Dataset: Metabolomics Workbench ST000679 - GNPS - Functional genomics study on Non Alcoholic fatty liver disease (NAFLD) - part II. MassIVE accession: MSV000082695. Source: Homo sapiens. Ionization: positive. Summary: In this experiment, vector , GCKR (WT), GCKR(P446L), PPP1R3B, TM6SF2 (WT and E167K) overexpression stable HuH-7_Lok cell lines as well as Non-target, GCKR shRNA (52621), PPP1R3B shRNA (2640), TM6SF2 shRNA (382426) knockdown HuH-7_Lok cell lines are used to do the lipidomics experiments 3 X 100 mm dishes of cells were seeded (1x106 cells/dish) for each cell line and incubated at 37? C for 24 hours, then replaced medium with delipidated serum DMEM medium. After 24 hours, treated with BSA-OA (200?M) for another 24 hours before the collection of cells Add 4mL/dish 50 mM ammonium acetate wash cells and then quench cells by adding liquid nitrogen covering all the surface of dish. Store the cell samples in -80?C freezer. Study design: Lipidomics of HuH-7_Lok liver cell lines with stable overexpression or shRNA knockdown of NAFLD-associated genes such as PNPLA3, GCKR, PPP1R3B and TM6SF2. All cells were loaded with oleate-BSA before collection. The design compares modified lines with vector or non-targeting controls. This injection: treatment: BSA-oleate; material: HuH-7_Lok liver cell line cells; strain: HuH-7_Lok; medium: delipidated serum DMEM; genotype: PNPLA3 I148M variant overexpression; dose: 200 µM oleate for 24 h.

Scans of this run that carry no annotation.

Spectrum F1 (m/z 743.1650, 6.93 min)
strong (>30%): 603.5371 602.5262
medium (5-30%): 601.5197 313.2695
weak (<5%): 604.5425 364.2870 342.3141 341.3043 341.2848 314.2751

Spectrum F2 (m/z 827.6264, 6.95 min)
strong (>30%): 827.6237 603.5333
medium (5-30%): 769.5581 768.5511 628.5410 627.5385 184.0723
weak (<5%): 726.5447 341.3060 225.1009 186.0781 185.0748

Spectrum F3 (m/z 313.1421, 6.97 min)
strong (>30%): 205.0837 149.0220 91.0556
medium (5-30%): 296.1851
weak (<5%): 296.2361 257.2444 239.0766 121.0326 81.0749

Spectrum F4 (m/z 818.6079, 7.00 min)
strong (>30%): 760.5848 677.5517
medium (5-30%): 633.5811 184.0733
weak (<5%): 775.5152

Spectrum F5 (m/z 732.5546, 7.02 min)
strong (>30%): 732.5590 591.5353
medium (5-30%): 184.0727
weak (<5%): 570.5665 552.5652

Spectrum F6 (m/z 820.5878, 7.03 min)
strong (>30%): 820.5945 679.5658
medium (5-30%): 762.5995 184.0727

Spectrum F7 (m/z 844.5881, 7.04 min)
strong (>30%): 844.5966 786.6002 703.5647
medium (5-30%): 659.5965 184.0729

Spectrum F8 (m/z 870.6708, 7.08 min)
strong (>30%): 812.6159
medium (5-30%): 729.5853 184.0726
weak (<5%): 810.4952 685.6186 685.5875

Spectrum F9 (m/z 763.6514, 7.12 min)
strong (>30%): 185.0753 184.0726
medium (5-30%): 761.1683 124.9996
weak (<5%): 580.5387 525.3743 86.0972

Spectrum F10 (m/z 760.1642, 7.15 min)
strong (>30%): 184.0723
medium (5-30%): 619.5569 618.5549 185.0748
weak (<5%): 742.6291 741.6320 617.5525 124.9988 86.0971

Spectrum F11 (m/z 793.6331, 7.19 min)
strong (>30%): 793.6304
medium (5-30%): 653.5526 652.5384 184.0725
weak (<5%): 750.5189 651.5453 651.5228 605.5524 187.0784 186.0787 185.0758

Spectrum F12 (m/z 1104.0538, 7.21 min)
strong (>30%): 552.5358 534.5229
medium (5-30%): 1104.0618 864.6464 516.5070 264.2674
